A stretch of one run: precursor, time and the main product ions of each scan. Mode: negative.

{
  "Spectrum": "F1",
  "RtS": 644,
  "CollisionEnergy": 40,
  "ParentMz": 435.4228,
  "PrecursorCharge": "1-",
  "data": [[78.9578, 8], [110.9840, 6], [167.0105, 8], [185.0208, 3], [267.2329, 100], [268.2360, 5]]
}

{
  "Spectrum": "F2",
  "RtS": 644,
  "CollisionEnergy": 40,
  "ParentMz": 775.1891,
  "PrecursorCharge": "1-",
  "data": [[78.9575, 8], [86.0648, 12], [110.9835, 6], [112.9841, 54], [149.0953, 6], [167.0098, 13], [180.9709, 5], [205.1590, 100], [206.1622, 32], [218.7660, 5], [248.9577, 7], [267.2323, 84], [330.1101, 5], [428.7070, 4], [435.2531, 26], [503.2381, 46], [571.2216, 7], [718.5305, 14]]
}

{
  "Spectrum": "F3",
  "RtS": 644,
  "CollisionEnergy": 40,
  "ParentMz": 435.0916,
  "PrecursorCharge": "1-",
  "data": [[78.9577, 7], [110.9840, 5], [167.0103, 7], [185.0208, 3], [267.2329, 100], [268.2358, 2]]
}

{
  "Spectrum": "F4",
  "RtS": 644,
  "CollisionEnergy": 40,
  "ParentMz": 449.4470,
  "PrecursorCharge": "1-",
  "data": [[78.9577, 3], [110.9839, 2], [185.0212, 3], [281.2486, 100], [282.2516, 6]]
}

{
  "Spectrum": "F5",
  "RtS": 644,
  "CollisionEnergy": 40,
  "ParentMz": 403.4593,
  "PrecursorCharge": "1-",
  "data": [[130.9433, 16], [218.9751, 93], [218.9986, 22], [267.2325, 100], [291.0636, 11], [299.1463, 10], [302.7626, 11]]
}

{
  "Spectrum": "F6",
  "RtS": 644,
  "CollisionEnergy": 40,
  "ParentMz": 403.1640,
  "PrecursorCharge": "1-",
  "data": [[63.0681, 15], [100.9323, 20], [108.0124, 16], [115.9192, 20], [130.9426, 21], [152.9952, 18], [222.9087, 14], [267.2332, 100], [349.2425, 19], [392.9481, 19]]
}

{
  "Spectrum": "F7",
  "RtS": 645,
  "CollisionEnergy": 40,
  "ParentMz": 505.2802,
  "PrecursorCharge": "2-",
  "data": [[78.9578, 22], [110.9838, 6], [152.9946, 35], [164.9261, 8], [167.0106, 8], [218.1458, 4], [218.1809, 15], [218.2190, 4], [218.6727, 8], [218.6949, 13], [218.7149, 5], [253.2171, 53], [267.2325, 100], [267.2652, 4], [268.2357, 34], [269.2390, 54], [340.9821, 4], [435.2505, 5], [437.2569, 59], [505.2813, 10], [743.3351, 9], [757.3467, 8]]
}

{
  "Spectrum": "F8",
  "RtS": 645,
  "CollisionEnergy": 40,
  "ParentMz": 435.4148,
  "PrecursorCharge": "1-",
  "data": [[78.9577, 7], [110.9840, 6], [167.0104, 7], [185.0212, 2], [267.2330, 100], [268.2360, 5]]
}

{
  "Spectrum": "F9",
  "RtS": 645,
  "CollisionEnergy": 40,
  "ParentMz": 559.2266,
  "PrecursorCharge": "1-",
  "data": [[78.9576, 19], [110.9840, 9], [112.9840, 7], [125.8777, 4], [152.9948, 14], [167.0101, 13], [220.0772, 24], [255.2064, 3], [255.2325, 100], [267.2321, 6], [423.2521, 58], [446.5009, 5], [491.2404, 24]]
}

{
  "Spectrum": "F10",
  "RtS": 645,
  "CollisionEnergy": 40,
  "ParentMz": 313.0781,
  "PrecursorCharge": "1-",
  "data": [[74.9894, 33], [91.0208, 100], [93.0000, 8], [97.9259, 3], [217.7762, 5], [217.8019, 36], [221.8376, 3], [252.9891, 6], [267.2325, 4]]
}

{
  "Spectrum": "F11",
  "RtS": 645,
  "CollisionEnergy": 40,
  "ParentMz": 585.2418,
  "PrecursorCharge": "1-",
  "data": [[78.9578, 3], [110.9839, 3], [112.9843, 4], [167.0112, 2], [185.0215, 3], [281.2483, 100], [282.2523, 3], [449.2672, 44], [517.2538, 19]]
}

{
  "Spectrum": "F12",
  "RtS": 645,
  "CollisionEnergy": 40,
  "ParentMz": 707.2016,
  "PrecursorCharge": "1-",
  "data": [[78.9579, 7], [110.9847, 3], [112.9842, 36], [139.9321, 2], [167.0103, 13], [180.9721, 5], [267.2326, 100], [267.2650, 4], [335.2210, 3], [356.7082, 3], [435.2504, 30], [435.3074, 3], [503.2376, 42], [535.2711, 2], [571.2276, 3]]
}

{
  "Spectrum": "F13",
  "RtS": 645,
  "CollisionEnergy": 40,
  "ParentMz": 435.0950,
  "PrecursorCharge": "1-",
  "data": [[78.9578, 8], [110.9839, 6], [167.0104, 7], [185.0210, 2], [267.2330, 100], [268.2360, 2]]
}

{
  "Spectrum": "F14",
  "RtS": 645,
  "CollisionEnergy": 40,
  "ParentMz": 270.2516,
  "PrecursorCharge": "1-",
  "data": [[77.9564, 3], [115.9193, 6], [116.9274, 5], [185.1632, 4], [210.9986, 4], [270.2513, 100]]
}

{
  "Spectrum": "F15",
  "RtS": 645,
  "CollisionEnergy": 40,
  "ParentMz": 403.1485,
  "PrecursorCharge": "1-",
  "data": [[56.0475, 14], [130.9433, 39], [219.7437, 100], [229.2573, 16], [267.2332, 100]]
}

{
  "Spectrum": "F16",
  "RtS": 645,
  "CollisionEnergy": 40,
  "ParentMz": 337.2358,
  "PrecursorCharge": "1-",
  "data": [[87.0078, 15], [126.0866, 11], [132.9788, 28], [149.1812, 10], [187.0511, 10], [194.9314, 9], [200.8816, 15], [200.9669, 14], [218.2174, 96], [236.1011, 13], [269.2483, 100], [318.3065, 10], [337.2380, 56]]
}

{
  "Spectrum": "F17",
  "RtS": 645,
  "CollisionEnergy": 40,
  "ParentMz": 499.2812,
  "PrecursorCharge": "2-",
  "data": [[75.6669, 12], [78.9576, 22], [97.7630, 12], [130.9822, 17], [148.3064, 12], [152.9947, 58], [158.9771, 52], [159.6432, 14], [167.7287, 13], [176.2734, 13], [178.2938, 13], [218.2091, 50], [218.2437, 24], [224.8086, 22], [224.8951, 14], [224.9281, 13], [226.9645, 31], [227.2015, 99], [263.1254, 13], [267.2321, 100], [312.2015, 14], [990.8224, 14]]
}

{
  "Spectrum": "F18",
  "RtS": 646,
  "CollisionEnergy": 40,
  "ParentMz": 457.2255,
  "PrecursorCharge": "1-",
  "data": [[99.9243, 5], [100.9323, 17], [115.9195, 100], [116.9273, 7], [172.9536, 10], [457.2260, 17]]
}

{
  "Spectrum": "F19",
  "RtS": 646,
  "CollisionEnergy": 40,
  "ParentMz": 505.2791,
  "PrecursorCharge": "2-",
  "data": [[78.9578, 19], [110.9841, 6], [152.9947, 28], [164.9261, 7], [167.0106, 9], [218.1604, 12], [218.1996, 9], [218.5606, 10], [218.5829, 16], [218.6054, 5], [253.2168, 53], [267.2325, 100], [268.2361, 35], [269.2392, 55], [303.4605, 4], [327.8095, 4], [435.2520, 10], [436.2540, 4], [437.2577, 62], [437.3217, 5], [743.3285, 9], [757.3522, 7]]
}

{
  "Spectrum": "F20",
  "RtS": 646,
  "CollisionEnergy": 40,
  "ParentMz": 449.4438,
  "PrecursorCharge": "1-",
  "data": [[78.9578, 3], [110.9839, 2], [185.0211, 3], [281.2486, 100], [282.2513, 5]]
}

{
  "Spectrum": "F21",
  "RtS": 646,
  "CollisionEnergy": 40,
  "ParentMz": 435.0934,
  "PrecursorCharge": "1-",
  "data": [[78.9577, 7], [110.9839, 6], [167.0105, 7], [185.0209, 2], [267.2329, 100]]
}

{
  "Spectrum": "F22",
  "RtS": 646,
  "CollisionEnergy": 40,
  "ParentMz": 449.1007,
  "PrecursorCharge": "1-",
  "data": [[78.9578, 3], [110.9838, 2], [185.0210, 3], [281.2485, 100], [282.2513, 2]]
}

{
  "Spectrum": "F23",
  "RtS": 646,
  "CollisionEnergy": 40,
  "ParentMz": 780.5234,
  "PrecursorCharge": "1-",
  "data": [[99.9244, 89], [112.9842, 21], [115.9192, 18], [116.9271, 40], [157.9671, 14], [221.2053, 12], [224.8071, 12], [224.8292, 18], [283.2639, 100], [526.8470, 13], [780.5201, 69]]
}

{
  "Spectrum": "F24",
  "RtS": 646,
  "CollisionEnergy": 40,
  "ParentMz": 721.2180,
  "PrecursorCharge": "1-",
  "data": [[78.9579, 3], [112.9843, 34], [171.0366, 3], [180.9720, 4], [220.8050, 6], [220.8303, 7], [281.2480, 100], [449.2653, 27], [517.2544, 41]]
}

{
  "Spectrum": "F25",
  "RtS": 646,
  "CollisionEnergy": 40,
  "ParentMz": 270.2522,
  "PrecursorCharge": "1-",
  "data": [[82.0981, 6], [97.1235, 7], [115.9201, 6], [116.9275, 8], [130.9437, 9], [149.8528, 7], [236.1789, 7], [250.9940, 10], [270.2509, 100]]
}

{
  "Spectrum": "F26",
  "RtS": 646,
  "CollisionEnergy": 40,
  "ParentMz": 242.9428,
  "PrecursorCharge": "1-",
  "data": [[118.9650, 20], [128.9950, 3], [146.9601, 81], [160.9766, 4], [174.9552, 100], [202.9927, 3], [223.0001, 3]]
}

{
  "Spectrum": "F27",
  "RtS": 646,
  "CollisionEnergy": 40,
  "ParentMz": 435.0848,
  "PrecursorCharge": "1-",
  "data": [[78.9578, 7], [110.9841, 6], [167.0106, 7], [185.0213, 2], [267.2332, 100]]
}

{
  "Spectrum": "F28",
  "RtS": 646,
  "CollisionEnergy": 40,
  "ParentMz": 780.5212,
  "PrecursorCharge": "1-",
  "data": [[99.9247, 69], [115.9197, 24], [116.9275, 28], [230.1024, 16], [283.2634, 100], [363.1043, 18], [385.1844, 16], [780.5258, 73]]
}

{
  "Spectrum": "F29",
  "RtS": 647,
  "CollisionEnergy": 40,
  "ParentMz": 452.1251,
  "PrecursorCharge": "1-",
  "data": [[78.9579, 6], [112.9843, 100], [152.9953, 3], [180.9721, 20], [227.2017, 7], [248.9601, 38], [255.2324, 18], [281.2473, 7], [282.2513, 14], [283.2554, 17], [284.2572, 8], [316.9482, 5]]
}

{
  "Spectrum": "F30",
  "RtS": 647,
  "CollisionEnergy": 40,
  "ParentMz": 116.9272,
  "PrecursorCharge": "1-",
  "data": [[99.9245, 20], [100.9246, 6], [101.9228, 1], [116.9276, 100]]
}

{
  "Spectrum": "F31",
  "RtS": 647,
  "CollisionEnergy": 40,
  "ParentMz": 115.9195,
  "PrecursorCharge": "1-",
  "data": [[99.9245, 27], [100.9249, 1], [115.9196, 100]]
}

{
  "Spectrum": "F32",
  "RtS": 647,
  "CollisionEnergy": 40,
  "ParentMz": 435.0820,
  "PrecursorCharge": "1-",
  "data": [[78.9578, 7], [110.9839, 6], [167.0105, 7], [185.0208, 2], [267.2330, 100]]
}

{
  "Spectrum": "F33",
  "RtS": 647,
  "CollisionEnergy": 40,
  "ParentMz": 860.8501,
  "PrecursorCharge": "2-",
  "data": [[130.9429, 8], [152.9946, 5], [180.9721, 50], [218.2573, 37], [218.2832, 9], [227.2004, 8], [248.9602, 100], [267.2327, 18], [303.4582, 7], [316.9475, 93], [316.9861, 8], [384.9348, 86], [424.2484, 6], [435.2511, 5], [444.6895, 5], [452.9230, 87], [452.9909, 8], [520.9078, 44], [588.8996, 16], [656.8826, 6], [724.8761, 7], [828.2797, 5]]
}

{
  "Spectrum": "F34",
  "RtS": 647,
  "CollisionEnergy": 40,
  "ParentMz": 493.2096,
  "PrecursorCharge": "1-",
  "data": [[78.9578, 30], [110.9841, 4], [152.9948, 36], [153.9979, 3], [167.0104, 5], [196.0371, 3], [227.2010, 45], [228.2045, 25], [255.2328, 4], [256.2357, 3], [257.2390, 3], [267.2326, 100], [268.2359, 30], [295.2644, 7], [296.2658, 10], [360.1927, 2], [400.7455, 2], [425.2572, 9], [435.2514, 17], [493.2057, 18]]
}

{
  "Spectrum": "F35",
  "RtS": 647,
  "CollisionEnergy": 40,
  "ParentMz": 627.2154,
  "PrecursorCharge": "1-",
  "data": [[57.0023, 5], [78.9578, 14], [112.9846, 21], [167.0107, 13], [255.2324, 100], [255.2599, 9], [342.0339, 6], [423.2513, 47], [491.2398, 28]]
}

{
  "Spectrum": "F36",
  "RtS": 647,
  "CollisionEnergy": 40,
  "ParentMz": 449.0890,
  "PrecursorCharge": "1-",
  "data": [[78.9578, 3], [110.9839, 3], [185.0211, 2], [281.2485, 100]]
}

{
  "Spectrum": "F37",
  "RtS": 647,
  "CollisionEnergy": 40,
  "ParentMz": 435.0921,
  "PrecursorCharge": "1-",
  "data": [[78.9578, 7], [110.9840, 6], [167.0104, 6], [185.0214, 3], [267.2330, 100]]
}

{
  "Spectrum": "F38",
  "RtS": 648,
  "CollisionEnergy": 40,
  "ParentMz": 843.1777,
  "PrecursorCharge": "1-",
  "data": [[62.0714, 6], [78.9578, 12], [112.9843, 96], [167.0100, 11], [180.9717, 15], [238.1657, 6], [248.9598, 21], [267.2328, 100], [308.0733, 6], [316.9496, 9], [333.0265, 7], [351.4186, 8], [435.2532, 21], [503.2347, 38], [571.2267, 11], [593.2113, 9], [639.2106, 8], [763.8292, 8]]
}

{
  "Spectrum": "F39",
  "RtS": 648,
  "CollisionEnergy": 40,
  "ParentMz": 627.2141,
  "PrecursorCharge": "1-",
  "data": [[78.9578, 16], [110.9835, 10], [112.9848, 15], [167.0108, 13], [191.0956, 7], [221.8011, 23], [255.2327, 100], [256.2384, 7], [322.1199, 7], [423.2529, 44], [491.2361, 35]]
}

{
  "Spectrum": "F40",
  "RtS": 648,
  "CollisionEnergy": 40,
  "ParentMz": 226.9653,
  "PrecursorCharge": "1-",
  "data": [[55.0456, 6], [60.9150, 6], [70.9976, 8], [86.9925, 8], [92.9945, 8], [102.9874, 17], [114.9872, 14], [130.9823, 85], [131.9845, 6], [142.9914, 17], [158.9776, 100], [162.9986, 18], [166.0909, 6], [178.9912, 8], [210.0146, 6]]
}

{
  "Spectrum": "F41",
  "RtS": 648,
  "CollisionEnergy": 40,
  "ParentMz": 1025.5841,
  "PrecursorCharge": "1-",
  "data": [[78.9577, 69], [96.9685, 8], [112.9845, 3], [140.0105, 3], [152.9947, 100], [171.0061, 3], [218.0227, 2], [267.2327, 57], [268.2358, 3], [421.2401, 3], [560.2985, 31], [561.3022, 3], [603.3427, 4], [993.5695, 2], [1025.5851, 38]]
}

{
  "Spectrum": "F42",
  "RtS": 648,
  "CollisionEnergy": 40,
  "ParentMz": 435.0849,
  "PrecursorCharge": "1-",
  "data": [[78.9578, 7], [110.9839, 6], [167.0105, 7], [185.0211, 3], [267.2329, 100]]
}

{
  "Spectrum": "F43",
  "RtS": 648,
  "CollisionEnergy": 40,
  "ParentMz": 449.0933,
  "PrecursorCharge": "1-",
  "data": [[78.9578, 3], [110.9841, 3], [185.0214, 3], [218.0061, 2], [281.2485, 100]]
}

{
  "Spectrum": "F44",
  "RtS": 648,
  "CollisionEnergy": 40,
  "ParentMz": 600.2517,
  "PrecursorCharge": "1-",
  "data": [[78.9578, 16], [112.9838, 11], [146.9207, 7], [152.9946, 14], [267.2327, 100], [279.2333, 14], [315.7968, 7], [318.1347, 6], [431.1331, 8], [464.2765, 51], [532.2700, 14], [553.8491, 6]]
}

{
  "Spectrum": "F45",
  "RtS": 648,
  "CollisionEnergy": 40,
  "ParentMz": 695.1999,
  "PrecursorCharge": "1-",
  "data": [[62.0490, 8], [66.9219, 9], [78.9578, 22], [87.8617, 8], [112.9843, 36], [115.9196, 17], [130.9427, 13], [214.8900, 10], [217.8758, 17], [217.9012, 100], [238.9217, 8], [255.2324, 83], [423.2511, 25], [470.2563, 10], [491.2418, 39], [503.1333, 9]]
}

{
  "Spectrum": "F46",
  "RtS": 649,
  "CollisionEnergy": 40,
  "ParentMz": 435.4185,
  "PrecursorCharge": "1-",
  "data": [[78.9578, 7], [110.9840, 6], [167.0105, 7], [185.0211, 3], [267.2331, 100], [268.2362, 4]]
}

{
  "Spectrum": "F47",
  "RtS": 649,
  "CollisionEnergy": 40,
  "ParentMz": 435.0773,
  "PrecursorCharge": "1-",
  "data": [[78.9578, 7], [110.9839, 6], [167.0104, 7], [185.0210, 3], [218.0992, 2], [267.2329, 100], [268.2362, 3]]
}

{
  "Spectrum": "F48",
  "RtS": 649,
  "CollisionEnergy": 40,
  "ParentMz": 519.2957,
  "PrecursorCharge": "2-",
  "data": [[78.9578, 36], [110.9745, 16], [110.9831, 7], [119.4751, 4], [152.9943, 38], [167.0107, 14], [178.9621, 6], [253.2168, 12], [254.2203, 11], [255.2333, 13], [267.2328, 100], [268.2356, 10], [281.2485, 54], [282.2514, 37], [283.2550, 64], [314.9872, 5], [387.1628, 12], [449.2616, 5], [451.2716, 75], [519.2947, 15], [695.3740, 5], [771.3666, 11]]
}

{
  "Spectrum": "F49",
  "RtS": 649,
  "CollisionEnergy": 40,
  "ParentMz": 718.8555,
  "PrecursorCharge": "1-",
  "data": [[54.9525, 7], [78.9578, 13], [121.1241, 9], [146.9599, 44], [156.0575, 8], [174.9551, 100], [177.9774, 8], [242.9431, 32], [310.9321, 29], [378.9187, 33], [414.7730, 9], [423.2791, 11]]
}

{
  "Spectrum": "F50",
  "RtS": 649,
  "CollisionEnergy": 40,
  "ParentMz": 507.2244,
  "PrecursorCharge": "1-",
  "data": [[78.9578, 21], [152.9952, 16], [193.0295, 5], [218.1512, 25], [218.1864, 12], [218.2192, 6], [255.2325, 12], [267.2326, 12], [268.2363, 11], [281.2484, 100], [328.9294, 5], [449.2654, 28], [507.2216, 33]]
}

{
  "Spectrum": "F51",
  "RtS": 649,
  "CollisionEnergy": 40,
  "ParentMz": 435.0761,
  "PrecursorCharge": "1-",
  "data": [[78.9578, 7], [110.9839, 5], [167.0104, 7], [185.0210, 2], [267.2330, 100], [268.2350, 2]]
}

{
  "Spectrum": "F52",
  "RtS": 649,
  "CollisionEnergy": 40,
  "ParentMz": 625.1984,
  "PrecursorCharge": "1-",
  "data": [[78.9577, 23], [112.9850, 13], [121.8834, 10], [132.8472, 11], [148.9562, 32], [152.9945, 12], [193.9668, 13], [216.9434, 20], [217.7564, 42], [217.7830, 100], [245.7717, 13], [253.2166, 98], [352.9192, 21], [421.2366, 47], [489.2224, 24], [510.4455, 12]]
}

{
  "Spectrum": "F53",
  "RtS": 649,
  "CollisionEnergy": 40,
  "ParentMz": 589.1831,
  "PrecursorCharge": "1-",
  "data": [[78.9578, 2], [100.9323, 2], [112.9844, 100], [115.9195, 9], [116.9273, 5], [130.9427, 7], [180.9720, 19], [217.7663, 4], [248.9600, 54], [316.9474, 31], [384.9354, 4]]
}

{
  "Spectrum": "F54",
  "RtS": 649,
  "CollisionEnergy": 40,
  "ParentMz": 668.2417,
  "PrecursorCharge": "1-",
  "data": [[78.9579, 20], [86.9195, 9], [90.9325, 12], [98.0580, 10], [112.9843, 16], [115.9195, 12], [170.8929, 9], [267.2324, 100], [297.7961, 10], [464.2784, 63], [532.2673, 24], [587.8420, 11]]
}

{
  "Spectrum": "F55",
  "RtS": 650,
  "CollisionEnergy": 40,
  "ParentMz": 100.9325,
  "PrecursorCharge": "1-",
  "data": [[71.9456, 1], [85.9996, 3], [100.9322, 100]]
}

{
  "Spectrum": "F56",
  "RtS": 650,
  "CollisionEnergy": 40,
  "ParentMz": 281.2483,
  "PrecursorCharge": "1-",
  "data": [[240.9886, 1], [281.2485, 100]]
}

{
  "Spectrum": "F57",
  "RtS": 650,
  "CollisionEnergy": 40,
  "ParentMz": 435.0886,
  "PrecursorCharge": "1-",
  "data": [[78.9578, 7], [110.9839, 6], [167.0103, 7], [185.0208, 2], [217.8204, 2], [267.2330, 100], [268.2357, 2]]
}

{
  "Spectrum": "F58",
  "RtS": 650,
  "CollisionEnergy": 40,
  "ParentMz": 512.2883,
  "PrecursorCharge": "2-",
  "data": [[78.9578, 11], [152.9947, 30], [253.2167, 4], [267.2327, 100], [268.2365, 8], [387.1734, 2], [512.2877, 25], [603.3396, 5], [757.3455, 11]]
}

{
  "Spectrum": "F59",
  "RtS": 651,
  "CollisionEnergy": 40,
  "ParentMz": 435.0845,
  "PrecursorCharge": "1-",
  "data": [[78.9578, 7], [110.9839, 6], [167.0105, 6], [185.0213, 2], [267.2329, 100]]
}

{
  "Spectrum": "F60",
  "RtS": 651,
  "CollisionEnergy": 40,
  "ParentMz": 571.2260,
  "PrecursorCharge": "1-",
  "data": [[78.9578, 7], [110.9837, 6], [112.9841, 4], [167.0105, 8], [185.0206, 2], [267.2327, 100], [268.2353, 4], [435.2511, 52], [436.2570, 3], [503.2384, 21]]
}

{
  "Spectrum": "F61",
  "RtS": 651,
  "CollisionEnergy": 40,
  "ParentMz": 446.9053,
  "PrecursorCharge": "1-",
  "data": [[50.0794, 3], [118.9647, 4], [146.9599, 49], [174.9551, 100], [218.2670, 35], [242.9431, 37], [249.0087, 4], [335.3468, 4]]
}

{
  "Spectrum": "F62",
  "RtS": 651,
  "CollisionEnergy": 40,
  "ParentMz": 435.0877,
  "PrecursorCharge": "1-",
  "data": [[78.9578, 7], [110.9840, 6], [167.0104, 7], [185.0211, 3], [267.2330, 100]]
}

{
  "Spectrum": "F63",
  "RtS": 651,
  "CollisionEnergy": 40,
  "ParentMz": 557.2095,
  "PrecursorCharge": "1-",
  "data": [[51.9183, 7], [78.9578, 19], [84.0538, 5], [87.1113, 6], [110.9751, 6], [120.9600, 7], [148.9555, 18], [152.9948, 31], [216.9433, 13], [253.2168, 100], [267.2338, 8], [268.2373, 13], [283.1103, 14], [284.9309, 13], [380.1270, 7], [421.2351, 51], [428.3885, 7], [452.3094, 6], [489.2244, 23]]
}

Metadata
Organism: Edwardsiella tarda
MS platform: Agilent 6470A
Material: Bacterial cells
Strain: ATCC 15947
Treatment: control (no arginine)
Time: 5 h
Medium: M9 minimal medium
This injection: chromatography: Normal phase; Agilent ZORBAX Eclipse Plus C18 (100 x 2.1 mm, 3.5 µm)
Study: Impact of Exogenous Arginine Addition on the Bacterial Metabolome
